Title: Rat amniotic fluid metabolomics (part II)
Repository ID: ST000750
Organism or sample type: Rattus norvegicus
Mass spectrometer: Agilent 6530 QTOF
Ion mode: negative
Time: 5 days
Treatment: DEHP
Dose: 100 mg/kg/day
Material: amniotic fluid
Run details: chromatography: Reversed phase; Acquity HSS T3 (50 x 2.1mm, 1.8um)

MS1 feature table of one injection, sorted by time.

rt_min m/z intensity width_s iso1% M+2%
1.24 305.938 1.8e3 6 - -
1.24 297.986 1.5e3 3 - -
1.24 226.919 9.9e2 14 - -
1.24 324.992 9.2e2 3 - -
1.25 217.033 3.2e3 7 - -
1.25 404.129 2.9e3 4 - -
1.25 145.060 2.3e3 10 - -
1.25 306.012 2.2e3 19 - -
1.25 350.107 1.9e3 6 24 -
1.25 379.960 1.6e3 9 25 -
1.25 120.013 1.4e3 8 - -
1.25 367.997 1.2e3 8 - -
1.25 207.053 1.1e3 4 - -
1.26 161.046 2.4e3 17 - -
1.26 321.998 1.6e3 9 - -
1.26 606.074 1.4e3 31 - -
1.26 174.076 1.0e3 7 - -
1.27 357.975 2.8e3 10 22 -
1.27 360.125 2.8e3 7 - -
1.27 295.984 2.1e3 12 - -
1.27 303.048 1.8e3 6 - -
1.27 242.061 1.6e3 5 - -
1.27 165.038 1.2e3 16 - -
1.27 354.054 1.1e3 5 - -
1.27 297.980 1.0e3 6 - -
1.28 218.040 3.7e3 6 - -
1.28 306.094 3.1e3 5 - -
1.28 399.093 1.4e3 6 - -
1.28 463.121 1.3e3 5 35 -
1.28 441.947 1.3e3 7 - -
1.28 361.985 1.2e3 4 - -
1.28 308.005 9.5e2 4 - -
1.29 503.070 4.8e3 6 31 -
1.29 405.108 3.5e3 8 - -
1.29 525.053 2.4e3 6 33 -
1.29 580.160 2.4e3 4 37 -
1.29 310.023 2.3e3 9 - -
1.29 519.040 2.1e3 6 - -
1.29 435.063 2.0e3 3 - -
1.29 222.991 1.9e3 6 - -
1.29 644.136 1.4e3 5 45 47
1.29 176.974 1.4e3 4 - -
1.29 638.120 1.4e3 4 - -
1.29 448.153 1.3e3 5 - -
1.29 495.131 1.3e3 8 - -
1.29 789.231 9.3e2 3 49 -
1.29 583.011 9.1e2 4 - -
1.30 174.974 4.0e3 3 - -
1.30 236.967 3.4e3 4 - -
1.30 342.056 3.2e3 3 - -
1.30 185.006 2.7e3 3 - -
1.30 445.091 2.3e3 5 - -
1.30 379.097 1.9e3 9 - -
1.30 99.008 1.5e3 4 - -
1.30 451.106 1.4e3 8 - -
1.30 359.971 1.3e3 5 - -
1.30 368.069 1.2e3 4 - -
1.30 722.093 1.2e3 3 40 -
1.30 783.214 1.1e3 3 44 -
1.30 499.044 1.0e3 3 - -
1.31 276.061 2.7e3 7 - -
1.31 249.056 2.3e3 14 - -
1.31 281.183 1.6e3 9 - -
1.31 258.950 9.2e2 7 - -
1.33 341.030 4.9e3 6 - -
1.33 205.032 1.3e3 8 - -
1.34 391.135 2.8e3 4 - -
1.34 357.056 1.7e3 5 - -
1.34 311.045 1.5e3 3 - -
1.35 374.156 4.6e3 4 32 -
1.35 611.144 1.8e3 5 21 -
1.35 334.094 1.5e3 3 - -
1.35 248.975 1.1e3 9 - -
1.35 238.888 1.0e3 7 - -
1.36 347.109 3.4e3 4 22 -
1.36 148.057 9.8e2 5 - -
1.36 216.908 3.2e3 38 - -
1.36 283.038 1.2e3 9 - -
1.36 148.064 1.1e3 5 - -
1.37 229.069 3.9e3 4 - -
1.37 162.995 2.2e3 4 - -
1.37 239.019 1.1e3 4 - -
1.38 320.060 3.1e3 6 - -
1.38 228.985 9.7e2 3 - -
1.39 201.051 2.1e3 3 - -
1.39 232.998 1.9e3 12 - -
1.39 240.057 1.7e3 8 - -
1.40 238.046 2.1e3 3 - -
1.40 144.030 1.9e3 5 - -
1.40 120.015 1.4e3 2 - -
1.40 92.928 1.1e3 21 - -
1.40 176.902 9.2e2 10 - -
1.41 133.050 5.0e3 6 - -
1.41 154.918 4.4e3 26 - -
1.41 269.085 1.5e3 21 - -
1.41 207.052 1.1e3 10 - -
1.41 197.025 9.4e2 5 - -
1.41 156.915 1.7e3 27 - -
1.42 247.040 1.1e3 7 - -
1.43 318.087 2.0e3 7 - -
